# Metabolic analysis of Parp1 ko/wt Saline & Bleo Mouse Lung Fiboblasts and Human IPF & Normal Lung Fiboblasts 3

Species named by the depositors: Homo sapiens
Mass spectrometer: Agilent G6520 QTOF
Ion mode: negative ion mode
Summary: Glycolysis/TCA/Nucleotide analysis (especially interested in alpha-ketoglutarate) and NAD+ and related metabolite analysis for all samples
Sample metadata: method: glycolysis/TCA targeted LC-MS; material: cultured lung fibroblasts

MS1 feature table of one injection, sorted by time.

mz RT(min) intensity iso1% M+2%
305.019 31.60 7.7e2 - -
693.971 31.60 7.2e2 - -
271.086 31.60 6.3e2 - -
985.004 31.60 6.2e2 - -
223.021 31.60 5.7e2 - -
151.052 31.62 7.1e2 - -
129.091 31.62 7.1e2 - -
279.230 31.62 6.1e2 - -
195.028 31.62 5.6e2 - -
280.979 31.62 5.3e2 - -
262.062 31.64 6.2e2 - -
92.928 31.64 4.8e2 - -
185.153 31.64 4.6e2 - -
288.909 31.65 1.0e3 - -
417.068 31.65 7.2e2 - -
449.093 31.65 5.6e2 - -
709.941 31.65 5.2e2 - -
1010.014 31.65 4.7e2 - -
274.052 31.69 7.4e2 - -
116.929 31.72 5.1e2 - -
249.158 31.72 4.7e2 - -
265.147 31.74 7.5e2 - -
380.985 31.74 4.8e2 - -
212.932 31.74 4.6e2 - -
136.889 31.75 6.9e2 - -
316.061 31.77 4.8e2 - -
311.170 31.79 9.5e2 - -
982.303 31.79 5.7e2 - -
286.102 31.79 5.1e2 - -
709.935 31.80 6.0e2 - -
234.000 31.80 5.9e2 - -
183.004 31.80 5.9e2 - -
136.934 31.82 8.1e2 - -
332.918 31.82 6.9e2 - -
276.934 31.82 4.6e2 - -
113.021 31.84 6.7e2 - -
233.924 31.84 6.5e2 - -
299.000 31.84 6.2e2 - -
150.934 31.84 6.1e2 - -
339.032 31.84 5.4e2 - -
999.018 31.85 6.1e2 - -
345.085 31.85 4.8e2 - -
235.179 31.87 1.1e3 - -
269.243 31.87 8.0e2 - -
357.931 31.87 6.1e2 - -
311.167 31.89 8.9e2 - -
1034.994 31.89 6.3e2 - -
608.100 31.89 5.1e2 - -
417.070 31.90 6.7e2 - -
314.907 31.90 6.1e2 - -
303.232 31.90 4.6e2 - -
199.169 31.92 8.2e2 - -
1176.243 31.92 7.9e2 - -
181.004 31.92 5.0e2 - -
185.154 31.93 5.0e2 - -
329.092 31.93 4.7e2 - -
209.932 31.95 7.1e2 - -
332.912 31.95 5.6e2 - -
279.228 31.97 5.8e2 - -
341.005 31.97 4.7e2 - -
1008.006 31.98 6.7e2 - -
325.019 31.98 5.8e2 - -
176.987 32.00 8.2e2 - -
130.089 32.00 6.2e2 - -
449.093 32.00 5.5e2 - -
286.101 32.00 5.3e2 - -
234.006 32.00 4.6e2 - -
305.017 32.02 6.0e2 - -
1176.230 32.03 8.1e2 - -
174.989 32.05 9.1e2 - -
138.019 32.05 4.9e2 - -
177.041 32.07 1.1e3 - -
417.074 32.07 8.5e2 - -
235.182 32.08 1.1e3 - -
209.935 32.10 6.9e2 - -
311.168 32.12 1.0e3 - -
176.987 32.12 9.8e2 - -
603.959 32.12 8.4e2 - -
151.051 32.12 5.8e2 - -
715.973 32.13 7.2e2 - -
449.098 32.13 5.4e2 - -
195.030 32.13 5.2e2 - -
305.246 32.15 5.5e2 - -
293.175 32.17 8.8e2 - -
897.017 32.17 7.2e2 - -
347.011 32.17 5.5e2 - -
1080.005 32.17 5.2e2 - -
1036.077 32.17 5.0e2 - -
211.066 32.18 6.2e2 - -
274.052 32.20 9.2e2 - -
234.923 32.22 5.3e2 - -
1010.018 32.23 5.0e2 - -
305.017 32.25 8.7e2 - -
715.966 32.25 6.8e2 - -
257.921 32.25 5.8e2 - -
152.935 32.25 5.3e2 - -
279.235 32.25 4.7e2 - -
312.908 32.27 1.0e3 - -
173.958 32.27 6.5e2 - -
265.147 32.27 5.8e2 - -
